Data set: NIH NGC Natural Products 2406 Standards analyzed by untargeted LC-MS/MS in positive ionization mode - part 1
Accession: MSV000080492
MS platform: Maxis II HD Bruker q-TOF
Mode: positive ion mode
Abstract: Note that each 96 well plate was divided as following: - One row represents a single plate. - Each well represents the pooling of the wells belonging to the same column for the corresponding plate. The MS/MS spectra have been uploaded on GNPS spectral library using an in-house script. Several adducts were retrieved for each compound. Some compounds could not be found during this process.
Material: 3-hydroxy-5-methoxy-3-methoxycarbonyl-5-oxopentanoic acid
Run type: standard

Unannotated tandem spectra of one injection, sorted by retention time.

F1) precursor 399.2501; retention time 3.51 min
[227.1078] 1000
[91.0537] 532
[228.1129] 137

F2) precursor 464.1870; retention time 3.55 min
[227.0679] 1000
[245.0816] 765
[287.0940] 252
[175.0371] 204
[203.0341] 118
[246.0826] 113
[199.0715] 91
[228.0732] 76
[189.0553] 54
[288.0623] 53
[217.0856] 49
[154.0840] 46
[292.9404] 41
[226.9996] 41
[244.9733] 40

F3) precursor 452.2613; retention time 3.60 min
[297.1843] 1000
[185.1311] 708
[131.0838] 492
[143.0852] 485
[213.1259] 388
[105.0696] 387
[119.0863] 386
[245.0775] 316
[269.1880] 290
[227.0716] 236
[121.0661] 231
[157.1012] 219
[287.0921] 192
[171.1168] 189
[195.1169] 185
[175.0350] 182
[149.0972] 180
[279.1741] 171
[147.0806] 169
[298.1895] 153
[129.0672] 140
[119.0562] 137
[211.1127] 137
[147.1141] 135
[81.0708] 132
[93.0683] 129
[170.1096] 127
[145.1016] 125
[173.1295] 124
[214.1308] 123
[128.0630] 116
[150.0996] 114
[142.0807] 114
[173.0929] 109
[161.0915] 105
[117.0692] 100

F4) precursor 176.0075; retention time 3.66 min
[95.0086] 1000
[86.0052] 444
[116.0064] 356
[96.0045] 335
[76.9962] 253
[107.0021] 252
[90.9938] 186
[118.0046] 164
[86.9921] 142
[108.0005] 90
[146.9962] 83
[88.8879] 42

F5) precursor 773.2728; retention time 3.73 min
[227.0694] 1000
[245.0796] 521
[287.0911] 322
[228.0731] 130
[175.0387] 77
[246.0849] 71

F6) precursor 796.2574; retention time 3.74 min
[409.1260] 1000
[245.0804] 334
[227.0694] 315
[410.1296] 278
[309.0736] 208
[249.0514] 116
[246.0839] 59
[228.0725] 52
[310.0768] 50

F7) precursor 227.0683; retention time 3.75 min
[128.0625] 1000
[227.0691] 998
[171.0431] 471
[184.0511] 371
[199.0383] 333
[115.0539] 287
[155.0579] 212
[143.0862] 175
[199.0746] 175
[131.0477] 157
[171.0793] 125
[152.0619] 108
[159.0448] 106
[129.0626] 96
[156.0564] 76
[185.0475] 74
[158.0347] 62
[130.0437] 52
[127.0559] 52
[143.0468] 50
[172.0441] 49
[200.0772] 48
[187.0396] 48
[153.0700] 46
[141.0694] 46
[157.0657] 43
[134.0348] 42

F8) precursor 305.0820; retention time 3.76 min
[227.0712] 1000
[128.0639] 246
[79.0212] 218
[183.0812] 141
[171.0824] 123
[143.0856] 104
[156.0571] 89
[171.0507] 79
[152.0638] 71
[115.0606] 62
[172.0858] 60

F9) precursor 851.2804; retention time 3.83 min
[245.0794] 1000
[409.1285] 875
[465.1573] 868
[808.0046] 483
[227.0729] 388
[309.0716] 357
[466.1543] 307
[365.1006] 280
[245.0458] 231
[715.4225] 199
[675.9893] 185
[483.1538] 169
[592.0399] 168
[213.0585] 163
[467.1820] 152
[689.0369] 144
[197.0797] 134
[112.0067] 131
[287.0676] 123
[83.0482] 117
[246.9191] 110
[793.3950] 108
[221.1297] 106
[464.2086] 106
[93.0696] 106
[417.2276] 102
[737.8444] 102
[733.4545] 100
[512.3127] 98
[339.1997] 90
[148.0835] 89
[277.0988] 82
[543.9665] 80
[673.4313] 78
[472.1988] 77
[350.1064] 73

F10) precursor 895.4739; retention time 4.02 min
[895.4827] 1000
[399.2141] 198
[835.4573] 184
[775.4420] 136
[381.2061] 131
[339.1903] 106
[776.4466] 71
[321.1851] 68
[836.4714] 66
[715.4188] 45
[400.2246] 43
[340.1925] 42
[459.2405] 35
[382.1983] 27
[757.4235] 23
[133.0998] 20
[716.4192] 20
[817.4427] 19
[199.1479] 17
[731.4521] 17
[698.4182] 15
[460.2354] 14
[131.0842] 14
[441.2308] 13
[792.4804] 13
[777.4222] 12
[551.3121] 12
[341.2012] 12
[197.1343] 12
[837.4623] 11
[401.2298] 11
[671.4246] 11
[697.4349] 11
[322.1833] 10
[551.3526] 10
[850.7363] 10

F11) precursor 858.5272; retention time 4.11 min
[301.2174] 1000
[255.2112] 522
[135.1170] 522
[133.1002] 392
[107.0859] 312
[123.1156] 282
[109.1020] 255
[131.0837] 255
[199.1471] 212
[121.1005] 212
[171.1185] 209
[161.1378] 207
[302.2213] 202
[283.2067] 200
[105.0700] 199
[438.2832] 195
[147.1179] 190
[213.1639] 186
[93.0698] 183
[119.0858] 181
[95.0851] 177
[81.0700] 160
[159.1141] 151
[231.1383] 143
[145.1012] 133
[185.1310] 115
[256.2162] 115
[187.1482] 107
[157.1016] 96
[109.0675] 94
[149.0956] 90
[200.1527] 90
[147.0795] 87
[186.1345] 76
[117.0726] 73
[173.1347] 72

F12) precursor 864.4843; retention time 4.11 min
[443.2386] 1000
[383.2206] 688
[444.2441] 411
[384.2252] 229
[323.1986] 183
[445.2425] 64
[109.1014] 64
[386.4628] 45
[83.0069] 43

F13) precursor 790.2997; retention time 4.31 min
[227.0703] 1000
[287.0916] 963
[245.0800] 884
[175.0374] 135
[573.1790] 123
[288.0979] 108
[228.0728] 101
[246.0777] 83
[673.2311] 56
[790.3029] 47
[199.0782] 43
[217.0851] 41

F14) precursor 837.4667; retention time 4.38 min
[357.2049] 1000
[777.4575] 966
[417.2249] 949
[477.2445] 882
[383.2200] 525
[717.4338] 481
[778.4628] 347
[339.1935] 331
[718.4418] 291
[323.1972] 268
[337.2063] 168
[459.2412] 141
[657.4177] 136
[324.2099] 119
[340.2041] 106
[673.4554] 97
[384.2286] 94
[399.2155] 91
[478.2637] 90
[313.2179] 89
[418.2351] 87
[358.2006] 83
[400.2176] 76
[639.4099] 71
[658.4288] 65
[733.4720] 63
[121.0994] 61
[649.3483] 61
[779.4627] 61
[373.1927] 61
[329.2147] 60
[355.2287] 56
[175.1105] 55
[793.8502] 55
[341.1987] 53
[323.1354] 53

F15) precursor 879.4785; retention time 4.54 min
[879.4878] 1000
[819.4682] 145
[759.4471] 132
[399.2126] 93
[339.1944] 88
[820.4684] 81
[383.2202] 79
[699.4305] 78
[760.4544] 45
[323.1982] 34
[639.4034] 33
[700.4312] 32
[400.2161] 28
[381.2051] 26
[459.2400] 21
[443.2356] 16
[384.2257] 16
[340.1942] 15
[821.4831] 11
[761.4581] 11
[147.0820] 9
[775.4817] 8
[135.1178] 8
[131.0859] 8
[655.4287] 7
[399.1618] 7
[324.1983] 6

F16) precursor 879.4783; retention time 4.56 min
[879.4897] 1000
[339.1940] 169
[819.4686] 169
[759.4507] 162
[399.2161] 149
[383.2207] 126
[699.4219] 98
[820.4728] 74
[323.2016] 63
[760.4484] 60
[639.3992] 46
[400.2168] 43
[700.4242] 41
[381.2030] 35
[640.4017] 27
[384.2214] 26
[443.2427] 21
[321.1831] 20
[459.2370] 19
[761.4585] 14
[821.4787] 14
[340.1971] 14
[93.0677] 12
[715.4685] 12
[701.4297] 11
[131.0832] 9
[121.1000] 8
[105.0704] 8
[322.1899] 8
[775.4699] 8
[385.2278] 8
[355.2238] 8
[382.2091] 7
[175.1069] 7
[776.4793] 7

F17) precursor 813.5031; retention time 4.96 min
[813.5148] 1000
[753.4915] 366
[693.4694] 324
[754.4980] 143
[694.4699] 81
[529.3818] 48
[709.5111] 43
[649.4655] 38
[399.2181] 34
[399.1768] 32
[754.4277] 31
[83.0844] 26
[695.5076] 25
[625.4080] 23
[231.2812] 23
[459.2347] 21
[412.8793] 21
[303.7692] 19
[81.0670] 19
[255.2015] 19
[271.1342] 19
[725.4912] 19
[755.4872] 19
[570.3433] 18
[145.0633] 17
[534.9131] 16
[665.3894] 16
[528.8295] 16
[478.7130] 16
[184.0719] 16
[82.0296] 15

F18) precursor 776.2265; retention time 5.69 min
[355.0676] 1000
[299.0614] 861
[225.0403] 649
[371.1012] 620
[285.0088] 545
[359.0270] 403
[223.0623] 395
[429.0906] 360
[266.9983] 301
[91.0565] 272
[281.0522] 264
[356.0690] 247
[73.0439] 205
[300.0600] 201
[167.0555] 192
[445.1190] 185
[297.0867] 166
[341.0180] 166
[283.0421] 150
[303.0253] 127
[286.0122] 121
[430.0895] 113
[149.0448] 110
[239.0950] 108
[373.0919] 104
[372.1072] 100
[360.0341] 89
[268.9765] 67
[226.0448] 64
[431.1016] 63
[503.0976] 59
[324.9907] 58
[92.0561] 57
[360.0056] 57
[369.1158] 54
[415.0455] 54

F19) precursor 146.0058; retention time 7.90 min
[134.9204] 1000
[116.9106] 458
[90.9462] 219
[71.9288] 180
[85.9727] 122
[95.0080] 111
[100.9406] 107
[70.9578] 102
[116.9783] 98
[98.9625] 96
[122.9962] 87
[104.0126] 85
[142.9220] 81
[135.9221] 74
[112.9539] 72
[70.9427] 71
[102.9530] 71
[123.9923] 68
[72.9370] 68
[97.9766] 63
[120.9382] 59
[118.9247] 58
[101.9415] 55
[106.9212] 47

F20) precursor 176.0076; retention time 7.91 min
[95.0088] 1000
[86.0030] 513
[116.0061] 367
[104.0137] 351
[86.9945] 129
[76.9976] 89
[95.9965] 83
[146.0071] 72
[107.0012] 70
[77.9883] 49
[125.0093] 42

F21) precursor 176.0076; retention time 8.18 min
[95.0084] 1000
[104.0140] 527
[86.0029] 481
[116.0050] 343
[96.0012] 299
[76.9985] 221
[146.0074] 123
[86.9930] 99
[77.9907] 92
[118.9990] 52
[99.9864] 47
[85.9158] 46
[137.0008] 46
[89.9385] 46
[85.9420] 45
[72.9912] 41

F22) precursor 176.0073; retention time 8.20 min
[95.0085] 1000
[104.0150] 473
[86.0032] 409
[95.9988] 259
[116.0040] 220
[76.9970] 184
[86.9937] 154
[109.9892] 109
[107.0010] 99
[125.0129] 82
[109.9142] 71
[77.9954] 55
[119.9992] 53
[117.9985] 46
[81.9896] 45
[95.0509] 45
[88.9998] 44
[147.0026] 43
[136.9989] 41
[117.0007] 40
